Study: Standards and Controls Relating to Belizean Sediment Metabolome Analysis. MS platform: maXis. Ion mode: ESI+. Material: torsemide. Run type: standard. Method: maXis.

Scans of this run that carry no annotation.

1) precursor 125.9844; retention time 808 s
up to 15%: 90.946, 99.913, 99.948, 101.945, 102.945, 102.968, 105.015, 115.937, 115.963, 116.968, 117.969, 125.986. over 15%: 84.958.

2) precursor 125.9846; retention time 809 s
up to 15%: 85.961, 99.948, 102.945, 117.957, 120.977. over 15%: 84.959, 102.969, 115.942, 115.962.

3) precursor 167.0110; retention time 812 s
up to 15%: 90.998, 95.062, 126.987, 127.997, 128.049, 140.948, 144.080, 144.156, 145.003, 147.947, 149.951, 151.103, 162.034, 163.013. over 15%: 84.957, 102.970, 125.985, 143.995, 162.005.

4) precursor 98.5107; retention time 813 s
up to 15%: 88.955, 90.947. over 15%: 77.999, 87.002, 96.006.

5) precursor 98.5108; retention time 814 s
up to 15%: 77.996, 86.003, 90.005, 90.948, 95.010. over 15%: 87.003, 96.009.

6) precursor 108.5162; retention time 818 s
over 15%: 77.997, 87.004, 90.991, 96.009, 105.005.

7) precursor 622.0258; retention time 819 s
up to 15%: 141.012, 172.901, 183.938, 186.963, 202.908, 236.912, 243.946, 247.937, 250.902, 251.942, 278.809, 331.933, 334.904, 342.220, 350.955, 351.990, 370.707, 400.943, 459.819, 463.813, 489.789, 507.769, 517.261, 542.762, 544.747, 590.441. over 15%: 287.950, 622.023.

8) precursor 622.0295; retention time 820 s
up to 15%: 139.866, 167.934, 190.977, 200.945, 219.027, 224.962, 242.941, 245.884, 245.910, 285.951, 327.838, 358.813, 371.958, 374.853, 393.972, 394.686, 420.111, 432.988, 491.361, 498.765, 538.895, 540.007, 551.689, 562.881, 581.032, 581.730, 592.646. over 15%: 622.031.

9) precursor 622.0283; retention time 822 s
up to 15%: 229.923, 248.982, 263.158, 271.955, 334.837, 354.891, 365.023, 373.723, 390.894, 392.661, 404.803, 405.008, 410.819, 413.769, 413.981, 418.873, 422.723, 422.871, 424.718, 432.039, 435.027, 446.178, 472.765, 500.852, 504.882, 558.008, 560.760. over 15%: 622.029.

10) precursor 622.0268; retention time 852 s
up to 15%: 211.068, 244.950, 245.939, 287.940, 288.989, 290.931, 308.923, 309.951, 310.978, 331.947, 344.271, 370.954, 377.764, 393.947, 393.971, 396.958, 419.733, 434.977, 443.843, 445.957, 457.991, 460.876, 475.985, 495.994, 520.000, 557.984, 564.746. over 15%: 622.026.

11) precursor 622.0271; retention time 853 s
up to 15%: 170.968, 227.919, 243.959, 245.929, 246.888, 267.933, 275.157, 288.945, 289.941, 290.926, 290.955, 292.923, 309.948, 311.934, 316.947, 334.839, 351.961, 393.977, 394.959, 416.979, 436.743, 477.983, 507.300, 540.016, 558.006, 564.776, 590.692. over 15%: 622.033.

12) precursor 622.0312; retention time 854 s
up to 15%: 164.958, 212.911, 227.922, 229.919, 232.911, 234.988, 248.837, 254.114, 263.947, 265.947, 274.921, 307.869, 311.971, 352.951, 356.946, 391.978, 397.756, 398.757, 400.885, 413.990, 437.929, 465.903, 475.977, 496.705, 516.935, 559.016. over 15%: 540.000, 622.027.

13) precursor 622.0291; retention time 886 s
up to 15%: 134.882, 186.966, 206.966, 223.937, 230.926, 245.953, 248.919, 267.942, 289.946, 290.923, 290.956, 291.952, 297.022, 306.777, 311.920, 314.864, 331.954, 351.959, 362.736, 366.234, 375.958, 393.964, 406.766, 457.980, 477.975, 540.009, 599.337. over 15%: 622.031.

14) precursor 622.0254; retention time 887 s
up to 15%: 185.948, 193.900, 245.946, 265.951, 267.922, 267.944, 269.942, 274.935, 288.931, 298.905, 308.953, 330.918, 331.954, 371.963, 378.407, 381.879, 393.972, 415.959, 436.332, 437.986, 461.793, 512.677, 540.982, 544.718, 556.026. over 15%: 287.944, 540.007, 622.025.

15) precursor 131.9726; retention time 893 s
up to 15%: 86.065, 107.946, 108.915, 112.017, 112.948, 114.052, 114.084, 118.991, 119.013, 120.007, 121.029, 122.017, 122.034, 130.033. over 15%: 84.960, 86.097, 99.011, 111.021, 113.963, 131.971.
